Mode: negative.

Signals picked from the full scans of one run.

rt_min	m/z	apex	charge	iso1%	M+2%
19.08	148.907	1.1e1	-	-	-
19.08	188.892	9.1e0	-	-	-
19.08	308.881	6.9e0	-	-	-
19.08	177.883	6.1e0	-	-	-
19.08	263.820	5.1e0	-	-	-
19.08	723.576	4.1e0	-	-	-
19.10	606.645	8.1e0	-	-	-
19.10	560.654	5.1e0	-	-	-
19.11	146.937	1.0e1	-	-	-
19.11	253.843	6.1e0	-	-	-
19.13	240.871	9.1e0	-	-	-
19.13	238.877	8.1e0	-	-	-
19.13	459.794	7.7e0	-	-	-
19.15	216.830	1.5e1	-	-	-
19.15	140.902	8.1e0	-	-	-
19.15	222.828	6.2e0	-	-	-
19.15	192.890	5.1e0	-	-	-
19.17	218.832	1.3e1	-	-	-
19.17	142.901	6.6e0	-	-	-
19.17	516.610	5.4e0	-	-	-
19.18	184.891	1.2e1	-	-	-
19.18	102.950	1.1e1	-	-	-
19.18	595.618	7.6e0	-	-	-
19.20	540.721	8.1e0	-	-	-
19.20	115.922	5.1e0	-	-	-
19.20	454.675	4.1e0	-	-	-
19.20	265.826	4.1e0	-	-	-
19.22	222.834	9.1e0	-	-	-
19.22	439.695	7.1e0	-	-	-
19.22	312.792	5.1e0	-	-	-
19.23	445.738	7.5e0	-	-	-
19.23	328.920	7.1e0	-	-	-
19.25	352.859	1.5e1	-	-	-
19.25	187.940	8.1e0	-	-	-
19.25	735.559	6.1e0	-	-	-
19.25	362.875	3.0e0	-	-	-
19.28	389.835	1.1e1	-	-	-
19.28	420.739	8.1e0	-	-	-
19.28	524.674	3.3e0	-	-	-
19.32	359.720	8.1e0	-	-	-
19.32	240.878	5.7e0	-	-	-
19.32	511.615	5.1e0	-	-	-
19.32	506.731	5.1e0	-	-	-
19.32	231.822	4.1e0	-	-	-
19.34	342.853	8.1e0	-	-	-
19.34	461.771	5.5e0	-	-	-
19.35	586.584	4.1e0	-	-	-
19.39	479.700	5.9e0	-	-	-
19.39	422.790	4.1e0	-	-	-
19.42	344.861	1.4e1	-	-	-
